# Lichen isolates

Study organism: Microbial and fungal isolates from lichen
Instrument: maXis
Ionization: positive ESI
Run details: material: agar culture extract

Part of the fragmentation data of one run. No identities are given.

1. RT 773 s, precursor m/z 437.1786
101.0408	53
109.0982	53
115.0696	48
161.0912	53
163.1796	65
228.0236	52
258.9001	68
260.0929	53
281.7269	56
290.9144	53
319.0376	51
320.1335	57
337.1013	55
342.8521	49
357.3497	49
362.7807	55
365.8580	57
399.0254	52
412.0033	52
419.3870	41
421.3590	100
422.3591	53
429.7485	59
435.3286	57

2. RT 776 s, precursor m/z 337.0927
128.9298	50
141.9417	42
151.0958	45
178.9620	55
202.9025	48
207.1337	49
216.8862	60
237.1510	56
239.1662	100
260.1379	63
272.2664	47
319.1551	52
335.2160	41

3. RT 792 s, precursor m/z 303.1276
130.1509	43
140.1665	44
173.1154	44
188.0779	49
193.0537	48
195.8041	52
214.9355	42
220.2142	39
241.1557	46
253.0822	43
253.8713	39
260.9123	42
280.8626	38
292.0190	51
299.7979	45
301.1586	100
301.3265	46

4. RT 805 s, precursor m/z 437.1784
136.0242	54
176.0240	47
176.1402	66
195.1001	53
228.9505	47
298.9782	62
300.9673	59
301.2954	49
301.7966	62
303.1346	49
305.0522	70
319.3188	81
337.2002	55
341.2915	59
376.1132	59
383.3290	58
384.3021	100
393.8659	49
396.9253	61
399.9806	59
401.3710	55
403.7151	58
405.2083	53
421.3509	99
422.3825	54
426.9107	59
435.3788	57

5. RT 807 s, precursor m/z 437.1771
81.8887	81
127.0360	62
136.0867	62
139.1807	53
146.9820	52
184.8894	57
251.1983	52
283.1920	56
288.9216	47
303.1324	53
304.1384	44
349.3840	51
357.3466	52
358.9279	48
366.2197	73
367.8479	49
372.2396	47
383.3096	100
417.2233	62
421.3588	91
422.3576	61
431.7023	56
434.1955	45
435.1743	45
435.4323	53

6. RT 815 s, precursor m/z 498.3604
144.1031	11
150.0579	10
153.1728	9
160.9752	13
162.1134	11
181.1521	16
184.8896	9
236.1490	100
237.1526	21
239.1662	10
263.2387	12
269.1979	10
294.9412	9
339.0595	10
352.0793	9
371.8177	12
388.4492	14
393.2879	10
408.7498	9
412.8404	14
414.2246	9
447.5103	10
450.8132	10
477.4173	13
480.3700	11
481.1823	9
481.2608	9
496.3233	10

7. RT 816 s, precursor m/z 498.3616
93.9260	9
105.0554	8
121.0336	9
145.1010	13
149.8067	9
162.1033	8
166.0525	9
173.0943	11
185.8786	9
227.1168	10
227.9515	9
236.1481	100
237.1499	22
238.1473	10
269.2173	10
301.1086	8
350.8216	9
379.9906	10
395.2374	12
402.2564	11
405.9855	9
420.0170	11
436.0847	8
480.3672	32
481.3702	10
481.8151	8
496.2519	9
496.3628	9

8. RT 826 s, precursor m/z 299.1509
109.1004	37
134.0904	37
159.9792	61
165.9321	49
178.8928	42
182.8922	49
183.9165	53
208.9497	51
215.1077	39
235.9634	35
239.1638	100
240.1614	39
241.0722	36
242.0841	44
243.1195	50
244.0015	37
249.1868	40
252.9650	34
253.2881	37
258.2442	43
265.9258	58
275.2568	56
279.0508	45
283.1871	38

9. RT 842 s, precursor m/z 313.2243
158.9587	58
193.8343	58
216.8041	58
221.8742	91
223.9247	60
235.9266	70
238.9199	52
252.9491	61
253.1644	75
271.1624	75
271.2525	64
272.1745	52
289.1078	100
310.0505	67
311.1430	61
311.1906	63

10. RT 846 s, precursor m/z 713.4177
147.9950	76
156.0786	55
214.9152	51
226.9522	58
253.9951	55
271.1512	69
313.2377	58
332.2733	54
362.9139	49
374.8136	58
435.2378	87
447.9022	61
467.1790	51
492.6896	63
506.8077	52
547.2063	66
577.5282	89
581.3726	69
614.2479	63
639.3316	58
654.2795	59
689.0808	51
691.2560	49
707.3621	51
709.4824	100
710.3297	63
710.5115	55
711.4706	55

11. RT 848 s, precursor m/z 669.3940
133.1057	83
183.0967	98
204.1803	98
227.1229	94
235.1506	83
254.9791	91
262.9221	69
325.1854	80
328.0524	100
387.2181	80
427.2523	89
432.2237	94
452.1578	69
538.7692	83
598.9868	82
621.7484	65
655.2926	72
667.7320	96

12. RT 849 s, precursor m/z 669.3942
128.9545	75
133.0826	78
141.0726	100
227.9604	78
243.1252	88
269.2367	85
287.1378	80
313.7869	60
325.1888	87
326.1837	58
401.7932	63
419.2298	72
427.2220	45
428.2600	63
442.9905	63
479.3626	58
514.1774	92
531.1865	62
531.8886	72
537.0469	65
541.1738	67
569.8298	58
597.1609	58
597.7009	60
598.8109	60
664.2489	80
665.4472	73
666.4668	62

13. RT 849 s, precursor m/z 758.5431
94.9996	6
104.0174	10
106.8500	7
166.0549	7
184.0730	100
185.0742	11
226.9536	9
423.8107	6
427.3172	8
604.5231	6
616.7305	8
683.7499	6
719.9677	7
754.5098	6

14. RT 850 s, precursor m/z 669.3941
126.0508	89
149.0232	100
226.9558	84
247.0513	72
257.1351	72
331.0692	74
357.9065	74
375.2021	74
385.6879	72
400.8960	65
422.9547	70
445.4866	70
470.4102	74
484.3565	74
534.8719	67
545.1957	68
584.0909	63
593.5573	88
611.3937	72
628.4809	61
637.1932	98
645.0450	61
653.2960	65
665.4292	65
667.4640	70

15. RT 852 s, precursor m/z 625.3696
146.9723	79
155.0703	81
239.0981	81
287.1514	87
293.1250	100
299.2050	66
358.1476	70
371.8824	77
375.1886	74
421.3435	68
464.9609	66
479.2188	79
489.9093	75
493.2853	74
494.2230	70
517.7537	74
522.4472	100
541.7343	66
553.2983	70
554.2631	79
583.8842	66
610.1199	85
611.8566	75
622.3493	66
622.4130	62
623.5061	68

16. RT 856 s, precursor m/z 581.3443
139.0656	59
226.9517	57
243.1082	66
262.0963	76
271.1539	71
296.1520	54
297.1873	73
299.1602	57
303.1427	100
306.7505	67
321.2204	59
321.3417	70
431.8013	64
467.8020	63
468.6936	69
481.6575	59
484.0236	77
489.7727	67
524.1135	67
533.9102	57
537.2682	59
549.3237	70
559.3118	59
561.1021	59
561.7245	63
566.1250	71
570.5759	61
578.5290	57

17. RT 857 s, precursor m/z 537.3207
151.0760	64
157.9987	60
158.1689	67
169.0862	65
181.0499	47
197.0806	55
217.1057	54
226.9486	44
232.8606	45
243.1250	55
258.9126	57
259.9000	55
268.1435	75
270.2807	100
288.2957	51
317.1416	55
345.8026	59
401.8767	44
407.7354	69
421.0368	51
425.2170	50
426.2397	51
427.2388	54
449.1613	62
477.5729	49
488.7994	65
534.3975	49

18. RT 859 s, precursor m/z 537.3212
128.9637	52
152.8946	44
165.0871	49
169.0774	67
197.0790	44
205.0545	42
219.0815	53
236.1102	41
244.1445	40
253.1740	40
259.1086	47
270.2837	100
271.2723	44
287.1572	53
288.1409	40
303.1332	41
320.2228	66
336.9115	41
337.1378	47
422.1085	42
425.2097	47
426.2159	41
427.3837	41
427.7500	51
505.3156	46
519.3634	56
534.3148	56
535.4529	43

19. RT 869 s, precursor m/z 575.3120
94.0515	9
113.0079	9
149.0283	9
157.9890	9
173.0788	9
186.9140	9
192.0759	8
230.7792	8
283.7452	9
299.1588	100
299.2062	6
300.1661	12
301.1397	34
310.2539	9
317.1723	40
318.1772	13
365.1125	7
372.9853	10
416.7644	8
421.2420	9
431.8103	9
466.1726	9
555.3703	8
572.3944	7
573.2281	7

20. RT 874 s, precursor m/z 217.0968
123.9789	98
130.0962	72
163.1134	80
169.8830	78
176.0395	81
178.9085	100
195.1109	78

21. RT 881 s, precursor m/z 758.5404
125.0029	9
132.9727	8
146.1268	8
166.0604	6
183.9301	7
184.0732	100
185.0817	12
186.0769	6
197.0315	8
226.9503	8
230.9214	8
321.9742	8
330.1578	7
362.9062	7
452.1625	6
454.7649	7
496.3589	9
498.8808	7
511.2623	7
571.4664	6
575.5019	15
597.5172	7
600.8350	7
668.7154	7
687.2949	10
698.8963	8
756.3019	8
756.5043	7

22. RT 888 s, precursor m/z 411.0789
145.1011	59
216.9126	61
278.0708	76
278.9211	64
278.9909	88
307.1619	64
312.3082	100
331.7545	92
350.0096	83
375.4109	63
381.4317	78
409.2284	80

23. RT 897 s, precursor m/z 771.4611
184.0802	76
201.0328	98
224.0676	100
226.9442	84
343.2319	69
362.9173	100
372.9851	73
430.9203	80
490.1873	74
498.9071	78
552.2926	71
608.7053	71
638.8177	80
671.0021	71
747.4417	74
768.4780	73
768.7263	69

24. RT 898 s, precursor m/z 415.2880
136.0172	100
140.0675	89
142.9490	75
259.9005	70
300.8429	95
318.7499	62
330.8198	68
344.9155	96
346.3217	70
349.1834	70
350.1324	70
361.6786	93
371.8483	79
413.1113	70

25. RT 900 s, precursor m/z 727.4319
124.9983	86
184.0783	95
184.8920	79
226.9533	45
249.1393	77
283.1518	82
331.8919	86
401.2509	64
471.2050	80
531.1729	75
610.9609	70
621.0931	73
641.3592	57
694.4140	80
695.4792	62
724.9861	100

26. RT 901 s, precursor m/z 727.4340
265.9547	86
271.1539	82
283.2320	100
315.1669	68
321.8700	70
387.2647	68
399.3193	70
427.8522	65
444.9574	89
523.0614	93
547.2471	67
571.4748	63
589.5392	58
619.6601	68
631.9385	70
641.3477	70
645.9249	75
650.1050	79
668.2458	70
699.3633	70
706.6672	67
724.2946	79
724.4891	67

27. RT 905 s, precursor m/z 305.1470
126.0732	36
149.0250	100
169.0592	41
194.1253	30
205.0344	36
225.8049	41
226.8919	31
263.8938	26
265.8867	34
279.8991	31

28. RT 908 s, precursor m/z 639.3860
127.0382	68
185.0788	60
186.0929	58
214.1132	60
218.0954	62
237.9239	72
306.3324	58
347.1761	93
363.2660	67
419.1606	60
419.2177	100
425.2585	58
435.1208	64
444.2021	58
486.8568	89
541.9336	62
544.4943	93
553.2970	96
554.2773	61
574.7677	60
579.2763	60
593.0436	60
593.0850	75
620.3344	71
623.4117	61
629.1599	71
636.9020	71
637.7110	67

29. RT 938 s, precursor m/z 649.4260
226.9518	63
311.2113	80
311.2590	71
325.2139	100
330.0451	63
337.1303	93
340.2365	68
369.4337	78
372.1741	64
374.0657	64
379.0287	59
379.9185	76
456.8591	68
507.2638	59
511.8962	61
519.1404	63
537.6375	61
545.3677	61
546.4466	64
604.9490	63
615.8757	63
633.4056	63
646.5220	73
647.4739	61

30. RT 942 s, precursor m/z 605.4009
173.0732	51
226.9487	95
270.2173	45
276.0792	42
280.8954	52
315.0468	47
400.9079	51
410.2313	43
437.7652	55
456.8334	47
472.9216	49
509.9525	43
563.9911	49
587.4353	46
603.4175	100

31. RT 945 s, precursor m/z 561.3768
121.0641	67
228.1106	47
305.1142	47
312.1636	55
329.1453	60
335.0467	45
370.2068	46
447.9054	58
482.8901	55
521.3740	56
553.6306	47
559.2855	45
559.3535	41
559.3872	100

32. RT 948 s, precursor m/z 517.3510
215.0903	72
222.8836	62
256.3160	77
257.1165	55
264.0047	59
313.2271	59
339.0010	81
343.1031	62
348.8304	66
352.8680	66
356.2786	75
362.9366	62
365.7062	100
371.1695	59
377.2259	78
378.8823	56
474.3954	58
485.1726	69
492.3363	56
494.9897	77
515.2531	56
515.3389	55
515.3706	66
515.5197	61
515.6553	67

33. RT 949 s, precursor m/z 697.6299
252.8607	3
254.9413	3
267.1120	4
287.1856	4
299.2581	4
308.2380	4
320.9572	4
349.1464	4
356.2448	4
359.2490	5
359.2943	4
360.2006	5
360.2598	4
360.3245	100
361.2701	4
361.3292	38
362.2772	4
362.3326	15
387.2147	4
410.2350	5
495.8625	4
554.4985	4
617.0976	4
633.9980	4
680.3051	4
684.4906	4
694.4655	4
695.3961	5

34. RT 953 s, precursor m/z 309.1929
85.8715	48
95.0869	44
108.0881	58
108.1150	63
111.0389	82
111.1178	62
127.0158	55
149.0183	43
158.9936	51
191.8137	46
197.1150	47
221.1554	43
223.0764	60
223.1626	63
224.1658	49
234.2296	43
238.9043	100
240.8618	47
247.8372	52
250.0243	52
250.7914	47
261.0952	45
262.8574	45
266.2827	45
273.1302	57
279.8923	46
282.1200	54
294.2916	55

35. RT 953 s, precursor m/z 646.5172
136.9076	4
165.0817	3
181.1224	4
213.9617	4
221.1492	6
248.1287	3
280.9189	4
306.1339	4
307.2632	3
307.7414	4
308.9192	4
309.2040	100
310.2072	24
310.2745	3
311.2170	7
311.2565	19
312.2607	9
334.2762	4
360.3194	9
361.3161	3
383.7009	3
400.8243	4
405.1195	3
442.8565	3
444.8758	4
489.3676	4
530.8472	3
643.4184	3

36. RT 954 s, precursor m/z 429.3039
69.8888	30
149.0231	26
156.0422	33
158.9645	24
161.1315	29
178.1107	24
188.9410	25
202.0611	31
204.0549	22
226.9506	73
247.2233	38
301.0980	32
327.2306	24
334.8972	27
359.6935	25
360.3233	100
360.3733	26
361.3199	46
362.9168	27
371.2645	27
389.2766	27
396.4805	36
410.7675	25
415.2534	28
426.3014	30
427.2430	42
427.2836	23
427.3994	25

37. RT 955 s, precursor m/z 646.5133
89.0769	4
130.9079	4
154.8497	4
168.9814	5
173.0758	4
175.1902	6
186.0005	5
198.9524	6
223.1447	6
225.1681	5
288.7150	4
307.1515	5
307.1968	4
309.2020	100
310.2064	27
311.2547	37
313.2325	6
313.2538	5
327.1982	4
360.3225	10
361.3237	4
379.2573	6
423.2617	4
642.9134	9
643.3240	4
643.5040	5
644.2615	4
644.5234	4

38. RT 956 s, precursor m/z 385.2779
145.0673	79
145.1032	91
159.0788	100
173.1307	70
226.2265	68
291.8788	70
295.1592	73
325.1346	68
325.3356	73
351.2872	84
371.2221	70

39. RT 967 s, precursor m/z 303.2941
60.0269	70
123.1096	67
218.9488	67
261.1244	77
261.9420	100
286.1440	60
286.2619	72
301.1435	40

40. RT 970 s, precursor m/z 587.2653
158.9664	46
164.9897	39
185.9138	45
188.0530	39
194.0892	42
210.1157	43
223.2102	42
239.1157	76
242.3004	40
253.0977	39
294.9373	46
300.1456	39
307.2284	39
331.1636	44
346.1583	41
346.1975	65
347.9753	65
389.7090	39
390.1870	74
392.2159	43
460.7729	39
467.2055	85
468.2095	41
525.1987	39
541.0118	54
543.2939	100
555.8528	42
556.2800	42

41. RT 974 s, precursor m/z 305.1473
149.0266	64
164.9668	73
171.1021	60
226.7571	70
236.9764	52
238.1728	78
242.8834	63
245.1874	69
246.1014	73
261.7101	58
303.2262	100

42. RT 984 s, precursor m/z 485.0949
129.9850	57
135.8825	42
158.9862	40
165.9730	51
226.9518	41
264.1337	39
290.0187	63
291.0501	40
309.3813	41
310.9306	58
375.3786	41
416.7802	46
420.1515	57
449.3559	39
481.4481	39
482.2520	52
482.3005	59
482.8063	100
483.2841	54
483.4591	43

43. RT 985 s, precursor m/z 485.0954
161.1315	51
185.0544	53
241.2109	54
265.9644	68
304.0096	67
306.7156	49
347.1513	53
348.7924	46
349.8191	50
352.2543	65
358.2981	59
403.4185	62
407.4583	46
430.7101	45
431.6813	49
434.9130	37
441.2964	58
458.4429	47
476.5167	56
482.2702	69
482.3129	56
482.7939	100
483.2663	45
483.4282	54

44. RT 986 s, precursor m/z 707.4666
98.9845	58
159.9689	63
192.8902	55
226.9555	77
240.2351	63
299.0018	75
333.8091	54
417.1295	65
447.0675	78
474.3771	55
539.4341	66
582.2260	100
597.7982	57
636.4698	54
672.3270	77
688.9539	86
703.6597	58
704.5385	57

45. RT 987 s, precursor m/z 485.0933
183.0103	53
210.9906	60
232.8576	49
241.2150	58
294.9337	43
301.0633	45
320.9563	52
324.3743	57
333.1401	55
334.2309	52
377.3950	67
398.1586	42
406.7393	44
416.2314	49
465.4070	41
473.2331	44
475.3180	40
480.9934	56
481.8057	43
482.2834	100
482.4299	31
482.8067	50
483.1786	48
483.2617	40
483.3024	64
483.3583	44

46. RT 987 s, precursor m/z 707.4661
184.0727	86
195.0107	58
196.0182	71
226.9507	77
236.1555	65
318.8061	66
323.1888	76
335.1121	65
369.1236	66
474.9319	56
480.3127	100
561.2101	56
572.9314	68
585.7465	58
615.0506	76
629.4589	66
639.4053	73
647.0227	66
699.4419	82
703.3954	56
703.8178	58

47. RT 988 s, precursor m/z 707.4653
160.9825	73
191.1664	85
196.1716	100
200.9535	67
308.7267	60
325.2677	84
336.2646	64
355.2792	76
413.1916	70
415.4279	79
437.7860	66
459.6797	75
480.4264	58
482.3304	63
558.2485	61
563.5030	64
572.9032	64
620.3986	60
620.7159	78
624.8088	58
647.7625	75
650.8258	60
653.8048	63
672.8691	66
675.6186	78
686.5215	79
703.4328	96
703.5331	60

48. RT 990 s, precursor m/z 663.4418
133.0874	69
225.1116	71
226.9594	69
243.9392	65
261.8801	60
291.2133	69
299.2603	60
357.3498	57
373.1620	69
374.3025	78
406.2545	63
418.5092	83
456.8357	100
472.8833	65
497.2636	86
554.2449	77
566.1588	55
597.2783	62
612.7092	63
619.8888	63
621.0638	78
627.7932	62
638.3701	69
647.9001	65
659.1757	72
660.4052	55
660.4462	57
660.9501	78

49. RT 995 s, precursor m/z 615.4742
118.0760	31
133.0965	37
145.1011	28
174.1408	26
179.1377	30
181.1279	35
203.1594	41
204.1462	27
213.1300	27
221.1585	46
270.7544	34
294.9410	26
315.2855	30
364.7625	39
365.2492	28
397.2502	34
432.3065	28
525.3451	27
538.3568	43
539.3673	45
546.4750	30
575.9186	28
576.9078	26
596.4127	31
601.1907	28
601.2395	30
612.7880	30
615.4813	100

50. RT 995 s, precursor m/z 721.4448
126.9732	40
169.1549	41
239.2398	40
248.2480	48
264.8167	50
265.2574	35
339.2974	45
419.2181	40
420.1761	36
420.2454	36
447.2572	46
447.9099	35
464.1417	40
468.7672	44
508.0983	58
553.4717	39
577.5251	75
578.5338	100
607.3406	36
608.8917	47
678.4260	36
704.9915	48
718.5320	29
719.4552	61
719.5540	66

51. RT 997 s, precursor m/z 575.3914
133.0896	100
157.0496	78
158.9611	96
199.0901	73
306.8831	65
311.2641	89
347.9122	91
399.1167	87
436.9371	64
443.3762	91
444.0134	82
468.7671	71
473.7230	64
487.4147	65
507.4926	84
518.9637	91
555.4307	89
556.2003	71
559.4863	80
573.3657	67
573.4034	80
573.5761	47
